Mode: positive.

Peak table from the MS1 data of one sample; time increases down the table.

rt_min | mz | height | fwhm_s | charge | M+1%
15.98 | 182.200 | 2.2e1 | 14 | - | -
15.98 | 521.490 | 1.9e1 | 8 | - | -
15.98 | 561.537 | 1.8e1 | 4 | - | -
15.98 | 507.464 | 1.6e1 | 3 | - | -
15.98 | 659.627 | 1.6e1 | 5 | - | -
15.98 | 453.789 | 1.3e1 | 4 | - | -
15.98 | 217.114 | 1.2e1 | 4 | - | -
15.99 | 562.551 | 4.7e1 | 8 | - | -
15.99 | 617.593 | 2.7e1 | 7 | - | -
15.99 | 490.437 | 1.2e1 | 4 | - | -
15.99 | 715.676 | 1.1e1 | 3 | - | -
16.00 | 593.594 | 4.8e1 | 3 | - | -
16.00 | 646.634 | 4.5e1 | 10 | - | -
16.00 | 652.661 | 3.1e1 | 4 | - | -
16.00 | 406.347 | 3.0e1 | 6 | - | -
16.00 | 563.541 | 2.6e1 | 7 | - | -
16.00 | 496.489 | 2.6e1 | 5 | - | -
16.00 | 224.000 | 2.5e1 | 7 | - | -
16.00 | 492.272 | 2.3e1 | 3 | - | -
16.00 | 506.489 | 2.0e1 | 6 | - | -
16.00 | 558.510 | 1.8e1 | 3 | - | -
16.00 | 245.886 | 1.6e1 | 4 | - | -
16.00 | 166.004 | 1.2e1 | 7 | - | -
16.01 | 632.627 | 5.1e1 | 5 | - | -
16.01 | 554.576 | 5.0e1 | 5 | - | -
16.01 | 621.627 | 4.9e1 | 5 | - | -
16.01 | 275.279 | 4.6e1 | 5 | - | -
16.01 | 622.644 | 4.4e1 | 3 | - | -
16.01 | 332.305 | 4.1e1 | 6 | - | -
16.01 | 309.881 | 2.0e1 | 4 | - | -
16.01 | 559.498 | 1.8e1 | 3 | - | -
16.02 | 367.299 | 5.6e1 | 4 | - | -
16.02 | 618.615 | 4.4e1 | 5 | - | -
16.02 | 141.000 | 3.6e1 | 15 | - | -
16.02 | 605.581 | 2.8e1 | 4 | - | -
16.02 | 656.603 | 2.1e1 | 4 | - | -
16.02 | 928.257 | 1.3e1 | 5 | - | -
16.02 | 713.700 | 1.1e1 | 5 | - | -
16.02 | 538.546 | 5.0e1 | 11 | - | -
16.02 | 595.612 | 4.5e1 | 12 | - | -
16.02 | 607.611 | 3.1e1 | 5 | - | -
16.02 | 660.662 | 3.1e1 | 4 | - | -
16.02 | 311.094 | 3.0e1 | 2 | - | -
16.02 | 535.512 | 2.8e1 | 3 | - | -
16.02 | 625.650 | 2.4e1 | 4 | - | -
16.02 | 532.497 | 2.2e1 | 7 | - | -
16.02 | 100.012 | 1.3e1 | 5 | - | -
16.02 | 113.966 | 8.1e0 | 3 | - | -
16.03 | 568.594 | 5.1e1 | 11 | - | -
16.03 | 143.969 | 4.2e1 | 5 | - | -
16.03 | 526.538 | 4.1e1 | 16 | - | -
16.03 | 548.532 | 3.9e1 | 6 | - | -
16.03 | 672.660 | 3.6e1 | 6 | - | -
16.04 | 111.527 | 3.8e1 | 6 | - | -
16.04 | 641.610 | 2.6e1 | 3 | - | -
16.04 | 311.202 | 2.3e1 | 4 | - | -
16.04 | 149.030 | 1.6e1 | 15 | - | -
16.04 | 653.606 | 1.3e1 | 6 | - | -
16.05 | 633.617 | 2.7e1 | 11 | - | -
16.05 | 186.990 | 2.2e1 | 6 | - | -
16.05 | 732.723 | 1.8e1 | 5 | - | -
16.05 | 668.628 | 1.6e1 | 4 | - | -
16.05 | 171.154 | 1.2e1 | 4 | - | -
16.05 | 529.433 | 1.2e1 | 3 | - | -
16.05 | 105.959 | 1.1e1 | 6 | - | -
16.06 | 580.600 | 5.6e1 | 3 | - | -
16.06 | 243.887 | 3.3e1 | 3 | - | -
16.06 | 508.502 | 2.8e1 | 3 | - | -
16.06 | 583.611 | 2.1e1 | 10 | - | -
16.06 | 601.562 | 2.0e1 | 3 | - | -
16.06 | 645.621 | 2.0e1 | 2 | - | -
16.06 | 587.529 | 2.0e1 | 9 | - | -
16.06 | 715.200 | 1.9e1 | 7 | - | -
16.06 | 450.413 | 1.6e1 | 5 | - | -
16.06 | 140.966 | 1.1e1 | 4 | - | -
16.07 | 576.563 | 5.1e1 | 6 | - | -
16.07 | 383.323 | 4.2e1 | 5 | - | -
16.07 | 560.529 | 3.6e1 | 6 | - | -
16.07 | 595.596 | 3.5e1 | 6 | - | -
16.07 | 103.960 | 2.1e1 | 8 | - | -
16.07 | 482.485 | 1.8e1 | 5 | - | -
16.07 | 673.652 | 1.8e1 | 9 | - | -
16.08 | 582.597 | 5.3e1 | 13 | - | -
16.08 | 383.330 | 4.1e1 | 5 | - | -
16.08 | 605.589 | 3.4e1 | 4 | - | -
16.08 | 546.509 | 2.1e1 | 6 | - | -
16.08 | 102.082 | 1.6e1 | 7 | - | -
16.08 | 622.634 | 5.4e1 | 14 | 1 | 64
16.08 | 568.582 | 5.2e1 | 4 | 1 | 44
16.08 | 540.554 | 4.6e1 | 33 | - | -
16.08 | 551.537 | 3.1e1 | 11 | - | -
16.08 | 658.632 | 3.0e1 | 4 | - | -
16.08 | 585.522 | 1.9e1 | 6 | - | -
16.08 | 494.489 | 1.8e1 | 3 | - | -
16.08 | 145.965 | 1.5e1 | 4 | - | -
16.08 | 443.347 | 1.2e1 | 3 | - | -
16.09 | 602.576 | 4.0e1 | 13 | - | -
16.09 | 666.690 | 3.0e1 | 8 | - | -
16.09 | 603.576 | 2.8e1 | 4 | - | -
16.09 | 629.586 | 1.9e1 | 4 | - | -
16.09 | 659.655 | 1.5e1 | 6 | - | -
16.10 | 588.550 | 3.6e1 | 7 | 1 | 61
16.10 | 686.666 | 2.5e1 | 4 | - | -
16.10 | 149.033 | 1.7e1 | 10 | - | -
16.10 | 217.117 | 1.5e1 | 6 | - | -
16.10 | 509.496 | 1.4e1 | 6 | - | -
16.10 | 487.374 | 1.3e1 | 4 | - | -
16.10 | 149.939 | 9.1e0 | 5 | - | -
16.10 | 499.512 | 7.7e0 | 4 | - | -
16.11 | 548.526 | 3.9e1 | 11 | - | -
16.11 | 630.594 | 3.6e1 | 5 | - | -
16.11 | 572.521 | 2.0e1 | 4 | - | -
16.11 | 573.499 | 1.7e1 | 9 | - | -
16.11 | 500.520 | 1.4e1 | 7 | - | -
16.12 | 536.531 | 4.9e1 | 10 | - | -
16.12 | 650.669 | 3.9e1 | 7 | - | -
16.12 | 510.501 | 3.7e1 | 5 | - | -
16.12 | 716.203 | 9.1e0 | 4 | - | -
16.13 | 562.546 | 4.4e1 | 4 | - | -
16.13 | 593.592 | 3.9e1 | 4 | - | -
16.13 | 624.647 | 3.6e1 | 8 | - | -
16.13 | 649.658 | 2.5e1 | 4 | - | -
16.13 | 537.527 | 2.3e1 | 6 | - | -
16.13 | 634.650 | 5.6e1 | 4 | - | -
16.13 | 564.555 | 5.1e1 | 2 | - | -
16.13 | 595.611 | 3.2e1 | 7 | - | -
16.13 | 525.520 | 2.3e1 | 4 | - | -
16.13 | 640.672 | 2.2e1 | 3 | - | -
16.13 | 656.617 | 2.1e1 | 4 | - | -
16.13 | 657.620 | 1.8e1 | 8 | - | -
16.13 | 113.973 | 8.1e0 | 5 | - | -
16.13 | 483.463 | 7.1e0 | 5 | - | -
16.14 | 590.572 | 5.5e1 | 14 | - | -
16.14 | 610.633 | 4.1e1 | 7 | - | -
16.14 | 184.995 | 3.8e1 | 8 | - | -
16.14 | 496.510 | 2.4e1 | 6 | - | -
16.14 | 645.603 | 1.9e1 | 4 | - | -
16.15 | 618.614 | 4.5e1 | 7 | - | -
16.15 | 635.637 | 3.0e1 | 9 | - | -
16.15 | 553.560 | 3.0e1 | 8 | - | -
16.15 | 680.708 | 2.0e1 | 4 | - | -
16.15 | 101.513 | 9.1e0 | 4 | - | -
16.16 | 522.509 | 3.0e1 | 7 | - | -
16.16 | 533.491 | 1.8e1 | 7 | - | -
16.16 | 682.666 | 1.7e1 | 6 | - | -
16.16 | 659.629 | 1.6e1 | 3 | - | -
16.16 | 102.096 | 1.6e1 | 7 | - | -
16.16 | 145.966 | 1.4e1 | 4 | - | -
16.16 | 468.463 | 1.1e1 | 6 | - | -
16.17 | 301.299 | 4.8e1 | 4 | - | -
16.17 | 250.188 | 4.5e1 | 3 | - | -
16.17 | 228.202 | 4.5e1 | 4 | - | -
16.17 | 510.513 | 3.1e1 | 6 | - | -
16.17 | 688.674 | 2.9e1 | 6 | - | -
16.17 | 507.475 | 1.0e1 | 6 | - | -
16.18 | 604.592 | 5.2e1 | 21 | - | -
16.18 | 576.564 | 4.5e1 | 3 | - | -
16.18 | 567.569 | 3.5e1 | 8 | - | -
16.18 | 642.610 | 3.1e1 | 14 | - | -
16.18 | 603.568 | 2.6e1 | 3 | - | -
16.18 | 136.025 | 1.3e1 | 4 | - | -
16.18 | 705.741 | 1.3e1 | 6 | - | -
16.19 | 608.619 | 5.6e1 | 17 | - | -
16.19 | 582.613 | 5.5e1 | 5 | - | -
16.19 | 146.986 | 4.1e1 | 16 | - | -
16.19 | 143.965 | 4.1e1 | 23 | - | -
16.19 | 674.663 | 3.9e1 | 9 | - | -
16.19 | 705.692 | 1.4e1 | 4 | - | -
16.19 | 550.542 | 4.8e1 | 20 | - | -
16.19 | 660.656 | 3.8e1 | 7 | - | -
16.19 | 581.583 | 3.3e1 | 6 | - | -
16.19 | 678.695 | 2.9e1 | 9 | - | -
16.19 | 560.516 | 2.7e1 | 6 | - | -
16.19 | 539.554 | 2.5e1 | 5 | - | -
16.19 | 486.526 | 9.1e0 | 4 | - | -
16.20 | 596.618 | 4.1e1 | 8 | - | -
16.20 | 621.611 | 3.2e1 | 4 | - | -
16.20 | 647.634 | 3.1e1 | 10 | - | -
16.20 | 528.556 | 2.4e1 | 3 | - | -
16.20 | 113.020 | 1.7e1 | 3 | - | -
16.20 | 599.545 | 1.1e1 | 5 | - | -
16.20 | 544.512 | 1.1e1 | 4 | - | -
16.21 | 606.607 | 5.6e1 | 7 | - | -
16.21 | 568.584 | 5.4e1 | 6 | - | -
16.21 | 662.673 | 3.7e1 | 7 | - | -
16.21 | 243.894 | 2.9e1 | 6 | - | -
16.21 | 273.176 | 2.9e1 | 7 | - | -
16.21 | 694.719 | 2.4e1 | 5 | - | -
16.21 | 665.685 | 2.2e1 | 4 | - | -
16.21 | 506.480 | 1.9e1 | 6 | - | -
16.21 | 170.107 | 1.4e1 | 3 | - | -
16.21 | 740.703 | 8.1e0 | 5 | - | -
16.22 | 662.661 | 3.7e1 | 5 | - | -
16.22 | 593.585 | 3.3e1 | 5 | - | -
16.22 | 628.577 | 3.2e1 | 4 | - | -
16.22 | 549.520 | 2.3e1 | 13 | - | -
16.22 | 532.498 | 2.2e1 | 7 | - | -
16.22 | 509.513 | 1.6e1 | 8 | - | -
16.22 | 480.462 | 9.2e0 | 6 | - | -
16.23 | 664.667 | 3.9e1 | 3 | - | -
16.23 | 633.614 | 3.8e1 | 3 | - | -
16.23 | 646.628 | 3.6e1 | 7 | - | -
16.23 | 666.686 | 3.0e1 | 6 | - | -
16.23 | 730.710 | 1.8e1 | 4 | - | -
16.23 | 713.695 | 1.3e1 | 5 | - | -
16.24 | 579.575 | 3.5e1 | 3 | - | -
16.24 | 525.518 | 1.6e1 | 5 | - | -
16.24 | 505.437 | 1.2e1 | 4 | - | -
16.24 | 142.105 | 9.1e0 | 6 | - | -
16.24 | 652.667 | 4.1e1 | 5 | - | -
16.24 | 610.637 | 3.8e1 | 5 | - | -
16.24 | 572.505 | 1.4e1 | 5 | - | -
16.25 | 562.545 | 4.3e1 | 11 | - | -
16.25 | 624.646 | 4.0e1 | 5 | - | -
16.25 | 648.643 | 3.8e1 | 14 | - | -
16.25 | 139.996 | 3.7e1 | 8 | - | -
16.25 | 644.611 | 3.6e1 | 13 | - | -
16.25 | 553.552 | 2.8e1 | 11 | - | -
16.25 | 182.196 | 2.5e1 | 6 | - | -
16.26 | 633.170 | 4.5e1 | 4 | - | -
16.26 | 631.596 | 3.1e1 | 11 | - | -
16.26 | 136.025 | 1.8e1 | 10 | - | -
16.26 | 571.603 | 1.2e1 | 4 | - | -
16.26 | 157.086 | 1.0e1 | 8 | - | -
16.27 | 496.495 | 1.9e1 | 4 | - | -
16.27 | 535.501 | 1.9e1 | 2 | - | -
16.27 | 655.607 | 1.6e1 | 4 | - | -
16.27 | 113.017 | 1.4e1 | 3 | - | -
16.27 | 702.543 | 1.3e1 | 4 | - | -
16.27 | 726.710 | 1.0e1 | 4 | - | -
16.27 | 492.448 | 9.1e0 | 3 | - | -
16.28 | 552.558 | 5.6e1 | 10 | - | -
16.28 | 554.565 | 4.5e1 | 5 | - | -
16.28 | 223.997 | 2.3e1 | 11 | - | -
16.28 | 113.023 | 1.1e1 | 4 | - | -
16.29 | 618.600 | 5.3e1 | 24 | - | -
16.29 | 648.653 | 4.5e1 | 14 | - | -
16.29 | 319.307 | 4.2e1 | 4 | - | -
16.29 | 664.679 | 3.8e1 | 4 | - | -
16.29 | 607.607 | 3.4e1 | 6 | - | -
16.29 | 184.993 | 3.3e1 | 12 | - | -
16.29 | 644.626 | 2.8e1 | 5 | - | -
16.29 | 579.582 | 2.7e1 | 4 | - | -
16.29 | 584.617 | 2.3e1 | 4 | - | -
16.29 | 145.966 | 1.6e1 | 5 | - | -
16.29 | 717.715 | 1.4e1 | 5 | - | -
16.30 | 630.602 | 4.1e1 | 5 | - | -
16.30 | 671.613 | 2.0e1 | 6 | - | -
16.30 | 698.662 | 1.9e1 | 3 | - | -
16.30 | 533.491 | 1.5e1 | 5 | - | -
16.30 | 149.030 | 1.3e1 | 6 | - | -
16.30 | 384.351 | 1.2e1 | 7 | - | -
16.30 | 147.944 | 7.1e0 | 4 | - | -
16.30 | 567.573 | 3.5e1 | 12 | - | -
16.30 | 658.633 | 3.0e1 | 7 | - | -
16.30 | 714.686 | 2.0e1 | 9 | - | -
16.30 | 561.517 | 1.7e1 | 2 | - | -
16.31 | 638.666 | 3.9e1 | 12 | - | -
16.31 | 536.532 | 3.5e1 | 4 | - | -
16.31 | 577.563 | 3.1e1 | 5 | - | -
16.31 | 585.520 | 1.6e1 | 2 | - | -
16.32 | 103.961 | 2.9e1 | 25 | - | -
16.32 | 723.664 | 1.6e1 | 3 | - | -
16.32 | 687.682 | 1.1e1 | 5 | - | -
16.32 | 229.139 | 8.7e0 | 5 | - | -
16.33 | 634.638 | 4.6e1 | 7 | - | -
16.33 | 607.598 | 4.5e1 | 10 | - | -
16.33 | 674.660 | 3.3e1 | 9 | - | -
16.33 | 591.563 | 3.1e1 | 6 | - | -
16.33 | 468.449 | 1.2e1 | 5 | - | -
16.34 | 508.498 | 2.1e1 | 8 | - | -
16.34 | 186.989 | 1.5e1 | 6 | - | -
16.35 | 568.590 | 5.2e1 | 19 | - | -
16.35 | 670.623 | 2.0e1 | 6 | - | -
16.35 | 486.507 | 1.1e1 | 13 | - | -
16.35 | 593.592 | 4.2e1 | 20 | - | -
16.35 | 511.518 | 1.7e1 | 7 | - | -
16.35 | 472.488 | 7.1e0 | 5 | - | -
16.36 | 581.583 | 3.4e1 | 5 | - | -
16.36 | 141.007 | 1.3e1 | 4 | - | -
16.37 | 594.602 | 5.4e1 | 4 | - | -
16.37 | 574.539 | 3.3e1 | 5 | - | -
16.37 | 686.677 | 2.2e1 | 7 | - | -
16.37 | 182.966 | 1.6e1 | 3 | - | -
16.37 | 529.447 | 1.5e1 | 4 | - | -
16.37 | 250.187 | 1.0e1 | 4 | - | -
16.38 | 658.648 | 2.4e1 | 4 | - | -
16.38 | 102.096 | 1.6e1 | 11 | - | -
16.38 | 683.632 | 1.1e1 | 8 | - | -
16.38 | 102.078 | 1.0e1 | 6 | - | -
16.39 | 566.573 | 5.5e1 | 8 | - | -
16.39 | 606.598 | 5.1e1 | 7 | - | -
16.39 | 618.610 | 4.3e1 | 4 | - | -
16.39 | 542.565 | 1.7e1 | 3 | - | -
16.39 | 507.471 | 1.4e1 | 4 | - | -
16.39 | 105.961 | 9.1e0 | 4 | - | -
16.40 | 607.607 | 3.7e1 | 16 | - | -
16.40 | 577.552 | 2.4e1 | 4 | - | -
16.40 | 547.502 | 2.1e1 | 5 | - | -
16.40 | 707.500 | 1.0e1 | 4 | - | -
16.41 | 579.571 | 4.2e1 | 7 | - | -
16.41 | 646.634 | 4.1e1 | 5 | - | -
16.41 | 623.634 | 2.5e1 | 5 | - | -
16.41 | 572.520 | 2.4e1 | 5 | - | -
16.41 | 539.534 | 2.1e1 | 5 | - | -
16.41 | 491.458 | 7.3e0 | 4 | - | -
16.41 | 611.194 | 5.1e1 | 5 | - | -
16.41 | 582.596 | 4.4e1 | 3 | - | -
16.41 | 612.207 | 4.3e1 | 5 | - | -
16.41 | 630.596 | 3.1e1 | 9 | - | -
16.41 | 100.511 | 3.0e1 | 9 | - | -
16.41 | 624.216 | 2.2e1 | 4 | - | -
16.41 | 514.553 | 1.8e1 | 4 | - | -
16.41 | 541.549 | 1.4e1 | 4 | - | -
16.41 | 625.210 | 9.1e0 | 6 | - | -
16.42 | 568.597 | 4.8e1 | 5 | - | -
16.42 | 656.619 | 2.7e1 | 6 | - | -
16.42 | 677.676 | 2.1e1 | 7 | - | -
16.42 | 556.604 | 1.9e1 | 4 | - | -
16.42 | 571.494 | 1.9e1 | 4 | - | -
16.42 | 157.093 | 1.3e1 | 3 | - | -
16.42 | 731.721 | 1.1e1 | 4 | - | -
16.42 | 742.732 | 9.1e0 | 6 | - | -
16.43 | 608.612 | 5.7e1 | 5 | - | -
16.43 | 578.569 | 4.9e1 | 5 | - | -
16.43 | 536.524 | 3.5e1 | 8 | - | -
16.43 | 603.556 | 2.6e1 | 4 | - | -
16.43 | 217.113 | 2.0e1 | 3 | - | -
16.43 | 583.592 | 1.8e1 | 3 | - | -
16.43 | 496.490 | 1.6e1 | 5 | - | -
16.43 | 639.202 | 1.5e1 | 4 | - | -
16.43 | 707.727 | 8.1e0 | 5 | - | -
16.44 | 604.595 | 4.1e1 | 4 | - | -
16.44 | 554.572 | 3.8e1 | 6 | - | -
16.44 | 660.637 | 3.7e1 | 6 | - | -
16.44 | 633.625 | 3.5e1 | 17 | - | -
16.44 | 591.581 | 3.0e1 | 6 | - | -
16.44 | 484.497 | 1.6e1 | 7 | - | -
16.45 | 525.532 | 2.3e1 | 8 | - | -
16.45 | 182.967 | 1.7e1 | 5 | - | -
16.45 | 557.483 | 1.3e1 | 7 | - | -
16.45 | 667.694 | 1.2e1 | 3 | - | -
16.45 | 495.486 | 1.1e1 | 6 | - | -
16.45 | 100.013 | 7.1e0 | 3 | - | -
16.46 | 552.554 | 4.3e1 | 8 | - | -
16.46 | 581.595 | 3.0e1 | 5 | - | -
16.46 | 186.994 | 1.5e1 | 3 | - | -
16.46 | 111.522 | 1.5e1 | 7 | - | -
16.46 | 685.636 | 1.5e1 | 6 | - | -
16.46 | 355.279 | 9.6e0 | 3 | - | -
16.46 | 601.551 | 2.7e1 | 7 | - | -
16.46 | 651.664 | 2.2e1 | 6 | - | -
16.46 | 658.516 | 1.6e1 | 6 | - | -
16.46 | 105.955 | 1.1e1 | 5 | - | -
16.47 | 620.617 | 5.2e1 | 13 | - | -
16.47 | 602.570 | 3.7e1 | 5 | - | -
16.47 | 607.597 | 3.5e1 | 5 | - | -
16.47 | 662.656 | 3.0e1 | 4 | - | -
16.47 | 575.534 | 2.7e1 | 5 | - | -
16.47 | 555.578 | 2.1e1 | 3 | - | -
16.47 | 611.636 | 2.0e1 | 3 | - | -
16.47 | 141.958 | 1.2e1 | 6 | - | -
16.48 | 592.586 | 5.3e1 | 6 | - | -
16.48 | 606.605 | 5.2e1 | 8 | - | -
16.48 | 576.560 | 3.9e1 | 12 | - | -
16.48 | 648.635 | 3.6e1 | 6 | - | -
16.48 | 146.984 | 3.6e1 | 4 | - | -
16.48 | 635.642 | 3.1e1 | 7 | - | -
16.48 | 560.524 | 2.6e1 | 9 | - | -
16.48 | 684.652 | 1.7e1 | 4 | - | -
16.48 | 511.504 | 1.4e1 | 5 | - | -
16.48 | 766.717 | 8.1e0 | 4 | - | -
16.48 | 142.995 | 7.1e0 | 7 | - | -
16.49 | 338.355 | 5.6e1 | 6 | - | -
16.49 | 391.299 | 2.4e1 | 10 | - | -
16.49 | 603.569 | 2.4e1 | 4 | - | -
16.49 | 533.492 | 1.9e1 | 9 | - | -
16.50 | 582.602 | 4.9e1 | 4 | - | -
16.50 | 146.986 | 4.2e1 | 15 | - | -
16.50 | 487.385 | 1.3e1 | 7 | - | -
16.50 | 750.720 | 9.6e0 | 5 | - | -
16.51 | 564.550 | 4.7e1 | 6 | 1 | 52
16.51 | 605.592 | 2.9e1 | 6 | - | -
16.51 | 645.605 | 2.7e1 | 3 | - | -
16.51 | 688.684 | 2.7e1 | 10 | - | -
16.51 | 105.961 | 1.5e1 | 3 | - | -
16.51 | 523.501 | 1.4e1 | 7 | - | -
16.51 | 497.519 | 1.4e1 | 5 | - | -
16.51 | 927.283 | 1.1e1 | 2 | - | -
16.51 | 636.638 | 4.2e1 | 5 | - | -
16.51 | 629.580 | 2.5e1 | 7 | - | -
16.51 | 149.940 | 1.2e1 | 6 | - | -
16.51 | 737.748 | 9.1e0 | 4 | - | -
16.52 | 102.131 | 3.9e1 | 29 | - | -
16.52 | 595.607 | 2.6e1 | 5 | - | -
16.52 | 631.591 | 2.5e1 | 9 | - | -
16.52 | 215.134 | 2.0e1 | 4 | - | -
16.53 | 660.651 | 3.6e1 | 9 | - | -
16.53 | 676.669 | 3.4e1 | 6 | - | -
16.53 | 579.572 | 3.2e1 | 4 | - | -
